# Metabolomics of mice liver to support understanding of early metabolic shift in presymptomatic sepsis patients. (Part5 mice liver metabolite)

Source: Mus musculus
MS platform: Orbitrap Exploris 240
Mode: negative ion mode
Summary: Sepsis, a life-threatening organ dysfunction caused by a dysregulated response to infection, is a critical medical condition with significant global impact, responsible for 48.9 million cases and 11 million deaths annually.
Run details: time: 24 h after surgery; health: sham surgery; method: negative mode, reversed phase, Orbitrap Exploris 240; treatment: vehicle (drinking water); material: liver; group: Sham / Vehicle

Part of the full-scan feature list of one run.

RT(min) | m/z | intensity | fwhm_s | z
1.08 | 214.892 | 9.3e4 | 2 | -
1.08 | 327.010 | 8.4e4 | 3 | -
1.08 | 274.890 | 6.8e4 | 3 | -
1.08 | 130.964 | 6.1e4 | 4 | -
1.08 | 342.877 | 5.7e4 | 3 | -
1.08 | 192.929 | 5.3e4 | 6 | -
1.09 | 159.869 | 2.4e5 | 2 | -
1.09 | 176.936 | 1.5e5 | 3 | -
1.09 | 194.946 | 8.7e4 | 4 | -
1.09 | 258.038 | 7.3e4 | 3 | -
1.09 | 333.059 | 6.6e4 | 5 | -
1.10 | 102.957 | 3.2e5 | 2 | -
1.10 | 289.033 | 3.0e5 | 3 | -
1.10 | 140.012 | 1.5e5 | 3 | -
1.11 | 216.135 | 2.0e5 | 4 | -
1.11 | 174.829 | 5.7e4 | 4 | -
1.12 | 158.847 | 3.4e5 | 4 | -
1.12 | 225.061 | 2.8e5 | 3 | -
1.12 | 166.833 | 2.4e5 | 3 | -
1.12 | 74.025 | 2.4e5 | 3 | -
1.12 | 127.870 | 2.0e5 | 3 | -
1.12 | 138.860 | 1.2e5 | 5 | -
1.12 | 244.963 | 1.0e5 | 3 | -
1.12 | 113.036 | 9.2e4 | 5 | -
1.12 | 115.004 | 7.2e4 | 3 | -
1.12 | 260.125 | 7.1e4 | 4 | -
1.12 | 75.009 | 6.9e4 | 5 | -
1.13 | 178.815 | 2.5e5 | 3 | -
1.13 | 257.819 | 1.6e5 | 3 | -
1.13 | 215.869 | 1.2e5 | 3 | -
1.13 | 180.813 | 1.2e5 | 3 | -
1.13 | 88.040 | 1.1e5 | 4 | -
1.13 | 217.865 | 7.1e4 | 3 | -
1.15 | 251.913 | 2.6e5 | 3 | -
1.15 | 300.049 | 2.6e5 | 3 | -
1.15 | 142.944 | 2.5e5 | 5 | -
1.15 | 129.936 | 2.3e5 | 6 | -
1.15 | 103.004 | 2.2e5 | 3 | -
1.15 | 209.030 | 2.0e5 | 4 | -
1.15 | 205.035 | 1.5e5 | 7 | -
1.15 | 210.910 | 1.1e5 | 3 | -
1.15 | 85.947 | 8.7e4 | 4 | -
1.15 | 203.937 | 8.0e4 | 4 | -
1.15 | 144.952 | 7.1e4 | 3 | -
1.15 | 155.937 | 5.8e4 | 4 | -
1.15 | 173.009 | 5.1e4 | 5 | -
1.15 | 101.941 | 4.6e4 | 5 | -
1.16 | 177.913 | 2.5e5 | 3 | -
1.16 | 221.903 | 2.3e5 | 3 | -
1.16 | 170.833 | 1.9e5 | 5 | -
1.16 | 172.830 | 1.1e5 | 3 | -
1.16 | 168.836 | 1.1e5 | 5 | -
1.16 | 158.931 | 1.0e5 | 4 | -
1.16 | 223.900 | 8.1e4 | 4 | -
1.16 | 299.919 | 7.8e4 | 3 | -
1.16 | 246.146 | 6.1e4 | 4 | -
1.17 | 233.971 | 1.3e5 | 3 | -
1.17 | 201.052 | 1.3e5 | 3 | -
1.17 | 558.065 | 8.6e4 | 7 | -
1.17 | 113.942 | 4.2e4 | 7 | -
1.18 | 285.990 | 1.3e5 | 3 | -
1.18 | 159.030 | 9.8e4 | 3 | -
1.19 | 74.025 | 3.0e5 | 3 | -
1.19 | 113.024 | 2.6e5 | 3 | -
1.20 | 131.083 | 2.2e5 | 3 | -
1.20 | 124.991 | 1.8e5 | 3 | -
1.20 | 355.136 | 1.7e5 | 3 | -
1.20 | 258.979 | 1.5e5 | 4 | -
1.21 | 211.001 | 3.0e5 | 3 | -
1.21 | 75.009 | 2.7e5 | 4 | -
1.21 | 351.026 | 1.4e5 | 3 | -
1.21 | 255.110 | 1.1e5 | 3 | -
1.21 | 362.875 | 9.9e4 | 8 | -
1.21 | 184.073 | 9.2e4 | 3 | -
1.21 | 348.859 | 8.4e4 | 5 | -
1.21 | 286.989 | 8.3e4 | 3 | -
1.21 | 269.089 | 6.6e4 | 6 | -
1.22 | 424.032 | 3.2e5 | 3 | -
1.22 | 382.104 | 3.1e5 | 3 | -
1.22 | 379.021 | 3.0e5 | 3 | -
1.22 | 326.110 | 2.8e5 | 2 | -
1.22 | 96.960 | 2.5e5 | 4 | -
1.22 | 352.093 | 2.5e5 | 3 | -
1.22 | 274.141 | 2.3e5 | 5 | -
1.22 | 370.026 | 2.2e5 | 3 | -
1.22 | 95.014 | 1.9e5 | 3 | -
1.22 | 201.071 | 1.7e5 | 5 | -
1.22 | 83.014 | 1.6e5 | 3 | -
1.22 | 487.000 | 1.4e5 | 3 | -
1.22 | 73.029 | 1.4e5 | 3 | -
1.22 | 314.984 | 1.3e5 | 3 | -
1.22 | 484.000 | 1.3e5 | 3 | -
1.22 | 333.060 | 1.3e5 | 3 | -
1.22 | 481.001 | 1.2e5 | 3 | -
1.22 | 486.000 | 1.0e5 | 3 | -
1.22 | 171.947 | 1.0e5 | 4 | -
1.22 | 304.870 | 9.5e4 | 5 | -
1.22 | 211.082 | 8.2e4 | 5 | -
1.23 | 135.030 | 3.0e5 | 5 | -
1.23 | 226.801 | 2.8e5 | 2 | -
